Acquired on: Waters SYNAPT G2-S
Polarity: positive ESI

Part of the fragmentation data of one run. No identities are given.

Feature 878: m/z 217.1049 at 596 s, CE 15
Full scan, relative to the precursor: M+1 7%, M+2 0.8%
120.0821 60
121.0780 35
135.1038 37
136.1142 42
137.0717 35
143.0740 72
144.0623 44
147.0646 58
158.0687 44
159.0924 56
163.9434 100
177.1139 44
191.0840 44
200.0805 40
203.8851 33

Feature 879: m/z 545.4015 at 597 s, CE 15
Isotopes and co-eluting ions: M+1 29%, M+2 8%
180.0448 6
184.8874 5
215.0707 7
216.8378 6
217.8424 5
222.9068 5
226.9490 6
241.0381 5
267.0868 5
280.1453 7
281.2129 11
303.1341 6
312.8308 6
341.0788 6
341.9204 9
341.9472 5
344.8154 10
349.9134 6
397.0605 5
402.1340 6
405.6549 8
433.8492 6
436.7246 5
499.3815 5
503.4776 18
504.0145 10
525.1545 7
545.4019 100

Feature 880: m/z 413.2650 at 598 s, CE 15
112.9577 51
165.1621 76
166.0869 76
188.1522 86
214.9169 97
222.0569 54
261.2543 59
262.8604 78
267.8302 92
282.9601 51
297.2791 67
303.1721 76
321.9406 62
328.2296 73
341.2141 97
346.0404 51
353.2468 54
371.1237 67
388.0996 54
400.6990 54
413.2635 100

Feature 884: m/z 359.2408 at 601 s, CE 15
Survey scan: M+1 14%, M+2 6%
103.0566 4
151.1213 6
154.9824 3
165.9856 6
166.0856 3
170.1024 5
184.8899 4
187.8311 4
218.8598 4
245.0485 5
249.8858 4
256.1440 5
257.0008 7
257.1382 3
257.7968 4
268.2972 3
274.1569 3
280.0594 3
282.9418 4
295.2442 3
295.2673 3
299.1388 5
300.1456 6
301.2099 3
315.1386 3
319.1819 4
341.1272 4
359.2389 100

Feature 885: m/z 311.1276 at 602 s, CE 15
146.8960 43
159.0943 38
177.0417 48
185.1194 42
186.9111 76
186.9166 39
196.1015 48
203.1729 73
239.1079 65
250.2680 73
254.1951 45
255.0740 48
255.7334 50
267.1943 73
272.1327 100

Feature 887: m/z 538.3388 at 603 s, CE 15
120.0053 45
126.0974 27
147.0666 27
147.1177 40
156.9959 47
177.0893 52
180.9100 100
192.0160 77
200.8626 43
222.9104 27
225.0652 32
252.9634 62
266.0228 35
282.0563 55
283.0503 23
290.0945 27
293.1399 30
319.1038 52
333.8999 42
342.8065 30
365.0315 25
399.1758 30
403.1592 43
454.9101 88
467.3322 30
486.2331 25

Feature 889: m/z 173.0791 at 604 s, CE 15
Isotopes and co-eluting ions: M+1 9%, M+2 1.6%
107.0199 59
107.0578 84
114.0386 86
115.0520 68
119.0722 62
122.9998 70
127.0096 68
129.0194 46
129.8368 43
131.0624 38
134.0679 92
134.1212 48
138.8459 49
143.1815 65
144.0577 97
144.0792 92
144.1168 41
146.1001 43
148.0884 46
151.8246 86
157.0418 57
157.0782 43
158.1039 54
158.1709 41
162.0125 51
163.0516 54
163.1630 100
169.9064 70

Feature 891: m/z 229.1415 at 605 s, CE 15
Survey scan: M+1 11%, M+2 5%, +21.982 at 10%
102.9558 28
109.0769 45
122.0740 36
130.0668 40
142.8327 26
148.0911 69
149.0941 100
163.1103 29
174.1270 50
175.0980 36
189.1119 78
189.1344 31
190.1084 38
218.9131 31

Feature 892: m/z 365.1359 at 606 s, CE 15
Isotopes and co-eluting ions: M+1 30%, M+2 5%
218.1953 38
222.9050 69
232.8074 51
232.9009 56
237.1149 38
243.0954 46
249.1516 38
257.1403 51
284.2981 56
290.2135 100
320.8230 41
342.1412 74
365.1367 92

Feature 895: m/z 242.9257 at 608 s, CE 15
103.9538 49
115.9371 36
128.1425 57
130.0672 42
141.9008 70
147.1017 37
148.0867 39
148.1143 40
155.9546 48
160.0975 36
164.1822 51
172.1835 34
183.8251 100
184.7775 91
186.1287 54
190.1246 36
190.2380 43
194.9647 40
195.1172 39
210.2233 40
217.0078 36
219.8654 46
223.1848 52
226.0592 48
228.8978 37
232.2435 34
238.8789 37
239.2635 43

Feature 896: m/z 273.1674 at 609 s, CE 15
114.0666 15
135.0954 11
143.0736 9
151.0991 14
158.0811 18
180.0810 25
187.0886 10
190.1047 26
197.1118 14
201.0424 16
203.9913 11
215.1080 11
216.1251 10
273.1652 100

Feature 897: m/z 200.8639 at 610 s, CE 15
100.0755 68
114.0451 39
120.9098 45
161.0481 45
161.0759 43
171.0982 100
173.1110 36
186.1149 34
187.1290 73

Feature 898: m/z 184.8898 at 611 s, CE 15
109.0854 95
135.1157 95
157.0673 90
172.0768 100

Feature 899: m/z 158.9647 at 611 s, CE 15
116.0616 53
133.0799 100
143.0731 32
146.0736 55

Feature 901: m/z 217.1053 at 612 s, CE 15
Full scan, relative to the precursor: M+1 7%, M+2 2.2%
102.0906 69
104.8564 55
107.9602 81
108.1375 52
112.9442 34
120.0509 37
121.1096 89
125.8487 35
127.0367 39
134.0682 40
135.1716 66
139.0249 39
143.9927 37
147.8788 58
148.8938 38
157.0138 42
160.1179 47
161.1947 35
167.2184 71
174.2085 74
177.0481 50
179.0210 39
190.8665 42
195.2438 37
202.1270 65
205.2496 42
209.2513 50
217.1032 100

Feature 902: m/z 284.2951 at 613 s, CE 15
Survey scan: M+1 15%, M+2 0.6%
115.0529 27
120.0198 42
124.0249 24
125.0858 26
135.0778 26
149.1085 23
151.1235 32
167.9964 29
184.8448 27
184.9772 24
194.8670 35
197.1118 56
199.0912 24
202.1367 24
224.2043 23
225.1156 31
264.9304 29
266.2803 24
269.7581 29
272.1648 50
279.3432 32
280.9730 29
284.2953 100

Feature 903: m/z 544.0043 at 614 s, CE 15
104.9929 37
141.0729 37
158.0330 47
169.9818 39
180.9601 69
200.9353 39
204.0596 61
219.0603 45
223.2192 41
238.8749 57
238.9085 47
257.0358 71
258.8253 39
280.9528 57
308.8409 43
333.1896 43
347.7016 57
359.1039 57
362.9283 39
366.2449 51
370.0966 100
416.9402 65
420.2868 63
487.4206 47
500.9850 51
516.4580 78
538.4666 45
544.0042 72

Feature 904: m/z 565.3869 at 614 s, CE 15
108.9333 30
135.0036 58
146.0198 70
148.8884 100
158.0349 40
158.9648 32
184.8847 42
185.8903 55
186.9952 32
195.0806 62
218.8346 38
226.9553 72
311.3035 43
312.3299 36
323.1399 72
356.8907 42
356.9428 40
361.0937 32
374.1961 47
389.9916 32
436.2704 43
464.0699 64
510.3275 40
524.2501 58
526.1675 38
528.2460 47
548.4581 47
550.5687 53

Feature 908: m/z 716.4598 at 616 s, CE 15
216.8365 2
226.9500 2
242.9271 3
244.8911 2
244.9013 2
303.8766 8
311.1298 2
327.1890 3
357.1548 3
380.8678 2
433.8315 2
440.3453 2
471.4473 2
481.4485 3
504.9995 2
508.6013 2
534.1769 2
542.8179 4
548.0534 2
553.6010 2
567.4013 3
579.9924 2
594.3440 2
650.5416 2
704.7140 2
709.6283 3
710.7664 4
716.4598 100

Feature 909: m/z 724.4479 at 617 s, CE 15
106.9512 18
112.8979 14
114.8897 13
122.9199 18
122.9256 53
163.9674 17
184.8905 13
242.9183 14
252.1920 14
299.2866 14
311.2971 15
365.0497 14
394.7392 12
447.3112 26
502.5048 13
514.5220 12
520.7382 15
521.1892 17
545.2023 14
557.2966 13
560.6243 15
571.5640 16
572.0716 14
611.1650 16
612.5171 12
681.4063 12
689.4088 17
724.4496 100

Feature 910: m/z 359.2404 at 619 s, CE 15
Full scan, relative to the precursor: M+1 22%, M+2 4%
109.1047 2
133.0647 3
168.8945 3
201.1671 6
251.1252 2
290.2117 2
293.1730 2
296.9162 2
300.0824 4
301.1300 4
313.1946 2
318.1526 2
326.9666 2
333.1536 4
341.3572 3
355.9041 2
357.0628 3
359.2411 100

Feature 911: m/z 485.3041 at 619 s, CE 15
120.9884 30
128.9548 38
194.9675 46
216.8403 100
224.2794 30
258.9366 29
284.8279 25
286.8463 25
326.2220 32
326.8326 30
329.0352 30
351.0406 41
374.7592 33
382.8922 81
382.9340 25
389.2958 44
394.3479 29
454.7116 35
472.1210 41

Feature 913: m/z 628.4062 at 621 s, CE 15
106.9521 2
142.9338 2
310.3635 1
318.9796 2
328.9023 1
338.3464 1
348.9119 1
378.8062 1
393.3450 2
399.7136 2
429.2130 1
436.4550 1
440.7483 1
462.4619 1
464.4240 1
481.3586 1
489.6586 2
498.4929 1
511.3002 1
521.7208 1
576.2087 1
589.6640 1
591.0500 2
610.5289 1
616.8995 1
623.3116 2
626.3428 2
628.4070 100

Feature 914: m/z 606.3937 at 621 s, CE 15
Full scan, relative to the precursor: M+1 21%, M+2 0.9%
135.0051 1
171.9884 1
182.0928 1
239.1317 1
312.2367 1
320.8646 1
337.0785 1
341.3136 1
355.0695 2
361.1761 1
392.1833 1
400.9812 1
441.3405 1
447.3617 1
467.3744 1
469.8233 1
474.1747 1
474.7338 1
483.4793 1
484.3369 1
486.5222 1
539.1260 1
551.3329 2
563.3661 1
564.8777 1
573.3635 1
585.7021 1
606.3947 100

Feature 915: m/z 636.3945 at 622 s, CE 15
112.8957 18
123.9707 18
137.1323 17
155.8780 46
158.9683 20
180.9646 18
200.8653 30
227.1993 31
232.8104 33
262.9028 18
283.2652 35
284.8484 20
301.8264 32
353.1545 20
364.9753 20
371.8162 36
397.1674 41
445.2758 30
467.4810 31
479.8607 17
486.7252 24
519.0485 22
534.6296 22
574.6619 24
606.3814 29
606.4044 45
606.8938 58
636.3972 100

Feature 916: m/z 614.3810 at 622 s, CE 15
122.9265 20
129.9886 17
143.0510 14
147.0692 19
171.0632 22
177.1136 17
200.8589 19
200.8641 20
213.1144 14
243.0486 15
259.8251 18
264.2689 16
284.8268 18
324.8733 14
326.8016 17
336.8305 19
343.1324 21
344.9198 18
397.0691 29
415.9276 17
447.8994 28
479.2804 16
492.0096 15
533.9037 17
584.3760 55
592.3788 18
610.5732 19
614.3738 100

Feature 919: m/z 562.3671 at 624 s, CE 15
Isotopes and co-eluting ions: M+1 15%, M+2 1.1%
127.8863 2
131.1592 2
160.9680 2
174.9411 3
214.8240 3
263.1367 2
271.9768 3
275.1183 3
310.0411 3
340.6785 3
405.7407 2
411.9730 3
417.8178 2
444.7078 3
449.7158 3
452.7444 2
473.9623 3
476.8797 3
488.4873 2
491.4824 3
494.1045 2
497.1410 3
512.5345 3
526.4650 2
541.1609 4
551.0260 3
560.5834 3
562.3655 100

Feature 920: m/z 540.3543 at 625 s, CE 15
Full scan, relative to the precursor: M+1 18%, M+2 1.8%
170.9652 1
202.8861 1
219.0989 1
222.1503 2
226.1193 1
255.2309 1
278.2338 1
293.1529 1
307.9761 1
309.1720 1
345.2770 1
364.7615 1
386.8324 1
402.1760 1
411.0952 1
419.5116 2
446.7872 1
447.5374 3
457.8184 3
458.0459 1
460.0171 1
476.9958 1
483.7787 2
495.4842 1
495.7606 1
517.2310 2
525.3339 2
540.3544 100

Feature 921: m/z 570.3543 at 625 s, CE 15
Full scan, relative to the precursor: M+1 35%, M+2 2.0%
174.9415 56
186.9150 36
200.8662 33
233.0735 31
269.8658 47
281.0699 36
283.2672 59
284.8456 34
351.8677 55
355.0144 34
367.9577 38
370.0440 34
373.3240 38
378.7422 41
421.2073 42
436.7975 39
437.7852 36
465.1902 77
468.3674 56
469.5175 31
474.4029 45
484.0453 45
496.1628 44
498.7602 34
502.4803 53
540.3550 100
553.4070 42
563.1559 44

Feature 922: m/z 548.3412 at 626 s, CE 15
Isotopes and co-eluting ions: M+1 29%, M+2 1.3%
123.0094 72
142.9512 49
222.9101 58
240.0076 67
243.2435 77
270.8448 56
282.0417 93
284.8344 65
352.8366 79
365.7598 58
371.1588 72
378.2663 65
379.7380 53
383.8937 51
394.8415 93
397.2004 56
400.3289 53
406.2989 72
424.3719 60
479.1991 79
503.3723 65
518.3436 74
519.3548 65
533.3019 49
535.9702 63
537.8826 100
544.6718 51
548.3466 100

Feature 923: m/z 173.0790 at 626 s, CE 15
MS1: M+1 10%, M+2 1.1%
130.0646 88
132.0687 44
134.0704 23
136.0980 18
144.0805 39
148.1133 28
157.0422 23
157.0837 24
158.0944 36
159.0948 23
161.0979 100
162.0919 33
173.0783 18

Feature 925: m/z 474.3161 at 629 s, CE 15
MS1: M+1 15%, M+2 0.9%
111.0316 8
168.8048 8
181.9875 7
185.9660 8
216.1377 9
248.1271 7
254.7465 7
266.7532 9
280.9596 12
293.0369 7
304.7114 7
314.8221 9
327.6917 9
334.1717 7
339.6864 9
350.7276 7
368.8761 7
371.4286 12
380.1728 11
390.0631 6
405.4800 9
423.7222 9
431.2356 6
432.9011 9
437.8992 9
446.8918 7
469.1359 9
474.3158 100

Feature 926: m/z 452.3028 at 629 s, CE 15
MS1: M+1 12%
114.8935 6
128.0685 10
138.1399 9
144.0719 7
159.1746 6
166.0869 10
176.9817 8
182.8923 7
184.1779 11
185.8951 9
189.9879 7
201.9191 10
208.7745 7
221.0368 8
223.8050 11
254.0870 9
302.2101 7
353.1555 10
393.7806 9
395.3100 10
395.3195 8
407.3433 7
410.9395 7
413.2654 12
437.1085 7
447.6819 10
449.9697 14
452.3037 100

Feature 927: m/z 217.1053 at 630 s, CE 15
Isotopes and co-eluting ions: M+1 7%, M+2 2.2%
109.0097 39
117.0693 57
121.0898 50
128.0616 35
131.0727 43
136.0758 57
136.1053 39
142.0692 74
149.0910 61
149.1060 37
160.0865 46
161.8445 78
163.9448 30
172.0917 100
174.1102 67
175.0459 39
175.1369 72
176.0536 63
200.0855 59
201.1157 35
202.1265 43

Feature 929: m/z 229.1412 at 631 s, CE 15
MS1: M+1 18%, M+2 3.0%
119.0603 12
130.0667 16
144.0818 16
147.0588 19
148.0863 16
157.0892 20
164.9285 16
170.0998 30
172.1112 18
173.1139 25
174.1305 22
184.0860 17
186.1029 13
189.0563 25
189.1133 25
212.1193 19
212.2340 17
229.1397 100

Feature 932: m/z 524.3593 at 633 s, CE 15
156.1128 6
184.8865 12
191.9994 8
216.8323 12
241.0789 6
252.8794 15
253.7659 12
309.1107 6
311.0904 12
324.3326 11
326.6555 8
341.8780 8
342.1006 6
346.8045 6
349.6851 14
360.1057 7
392.2716 6
392.8129 9
402.2716 7
457.2994 9
464.4781 6
466.5036 10
495.1780 7
498.2135 6
501.3175 7
502.0066 8
519.7912 6
524.3530 100

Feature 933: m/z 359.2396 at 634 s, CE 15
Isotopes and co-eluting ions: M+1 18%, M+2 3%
149.0217 3
162.1911 5
188.1083 3
194.7735 2
207.0271 5
224.0247 4
225.0657 3
226.0431 3
255.7147 2
268.3004 2
270.0423 4
271.1992 3
275.1511 2
277.1486 4
280.9197 3
330.0964 2
331.9302 4
357.0519 3
359.2390 100

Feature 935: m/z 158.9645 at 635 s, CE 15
102.0419 38
113.0383 22
117.0574 21
122.0699 100
132.0803 47
133.0758 21
134.0862 21
146.0987 38
148.1026 31

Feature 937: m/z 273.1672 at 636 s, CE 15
103.0355 12
128.9974 13
131.9683 17
139.9391 19
151.0992 14
151.9925 13
155.0739 25
158.1823 13
159.1435 14
162.1762 24
163.1260 18
169.9166 14
171.8006 22
178.2294 14
183.0732 16
196.1048 12
204.1213 19
204.2363 14
207.0256 13
207.1992 13
219.1864 17
242.7955 14
248.2818 14
248.9296 23
253.1925 16
258.1647 19
264.2832 14
273.1672 100

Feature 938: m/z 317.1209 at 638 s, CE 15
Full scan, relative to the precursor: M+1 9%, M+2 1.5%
119.0744 24
133.0899 23
158.1093 19
160.0439 12
164.1098 17
177.1296 11
182.8958 16
202.8871 12
203.1467 39
217.1960 16
232.1768 28
232.8133 19
234.1860 20
237.1047 22
238.0252 13
273.0940 17
279.0946 17
282.8448 17
317.1229 100

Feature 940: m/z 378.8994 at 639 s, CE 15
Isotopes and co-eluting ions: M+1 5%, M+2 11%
155.1177 70
161.8054 34
186.8857 34
212.0116 34
224.8281 89
284.2113 48
296.1767 73
321.1999 100
341.0211 43

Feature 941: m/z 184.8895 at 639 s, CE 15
118.0526 46
128.0610 51
137.1526 38
142.0679 43
156.0820 100
173.1052 49

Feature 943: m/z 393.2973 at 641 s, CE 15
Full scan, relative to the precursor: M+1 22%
114.9271 5
121.0298 6
135.1192 5
150.1335 6
150.8718 5
156.0456 4
206.9532 5
207.8090 7
225.2066 5
230.2857 6
255.7182 5
273.1535 5
283.1806 7
298.7420 7
310.1251 5
313.7393 5
315.8640 6
321.2066 4
324.8290 8
331.7118 4
331.8544 5
340.2074 5
346.0475 5
350.0444 5
355.8464 5
382.9719 5
387.8217 5
393.3000 100

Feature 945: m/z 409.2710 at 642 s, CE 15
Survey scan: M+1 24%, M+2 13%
158.0288 62
165.0650 84
172.8465 59
213.8438 100
216.8339 97
220.1322 91
261.0757 50
266.1708 53
269.0288 50
273.1761 59
275.0241 47
277.0715 59
295.0316 75
297.2434 47
300.2319 44
301.1413 81
307.9972 62
346.3011 62
348.2746 75
377.1596 50
389.2648 88

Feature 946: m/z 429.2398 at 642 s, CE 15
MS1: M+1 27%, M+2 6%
113.0000 21
126.0576 27
151.1228 25
158.9654 18
163.0003 29
224.0324 11
226.0428 31
233.9869 11
267.1975 22
281.9720 24
299.6850 13
306.7021 11
311.2896 35
311.2986 100
329.2398 18
329.7839 15
351.0408 15
360.1449 18
390.2161 14

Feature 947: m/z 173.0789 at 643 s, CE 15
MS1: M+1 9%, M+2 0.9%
105.0336 31
108.0633 76
117.0564 76
118.0678 39
120.0521 29
129.0716 31
130.0680 51
131.0743 100
132.0794 86
132.0835 33
135.0943 49
143.0742 55
173.0750 29

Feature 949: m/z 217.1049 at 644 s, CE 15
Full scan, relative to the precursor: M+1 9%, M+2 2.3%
115.0541 63
118.8661 49
120.0822 54
121.0780 47
123.1089 44
125.9845 39
130.0746 47
131.0861 44
134.1540 37
136.0855 44
136.0892 73
137.8196 41
141.8478 47
146.0328 73
151.1900 83
159.0897 37
160.0011 46
160.0955 88
161.1121 85
161.9167 37
181.1290 54
186.2042 49
189.1003 39
192.0975 40
198.8777 100
201.9408 54
209.8142 46
210.2169 49

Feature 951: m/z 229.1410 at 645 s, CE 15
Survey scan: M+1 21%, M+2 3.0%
100.9594 22
106.0623 11
121.0723 15
131.0621 15
134.0733 10
145.0762 29
146.0665 10
157.0920 14
173.1081 24
174.1261 25
189.1162 11
194.0987 10
199.0987 14
213.1033 42
229.1400 100

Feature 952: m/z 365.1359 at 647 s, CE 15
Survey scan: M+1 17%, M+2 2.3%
112.9615 20
118.0716 37
122.9256 18
160.9030 20
187.1259 25
202.1337 26
203.0473 40
224.0815 17
224.1362 17
327.2282 33
347.7733 55
365.1377 100

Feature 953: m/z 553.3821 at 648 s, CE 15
112.9582 2
122.0720 3
148.9353 2
158.9668 2
191.0273 2
214.9276 2
216.8341 3
219.8366 2
224.0351 2
259.0298 3
267.0010 2
283.1182 3
298.0609 2
312.3235 3
321.0651 2
349.9564 3
379.1870 2
442.6593 2
444.7699 4
476.1472 4
482.8327 3
494.6943 3
505.5150 3
550.5071 2
553.3795 100

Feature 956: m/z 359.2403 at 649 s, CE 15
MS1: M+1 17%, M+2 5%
119.0853 6
137.0945 4
140.9423 2
186.9194 4
199.1491 3
217.1623 6
228.2023 3
234.2737 4
241.2757 4
248.7884 6
255.1541 5
275.1582 7
279.1556 3
279.7751 4
281.2788 4
300.0937 5
306.7189 3
313.1964 3
316.7523 3
321.0322 5
323.1784 3
327.9691 4
342.3229 3
342.8053 4
346.1304 7
355.7820 6
356.3249 4
359.2401 100
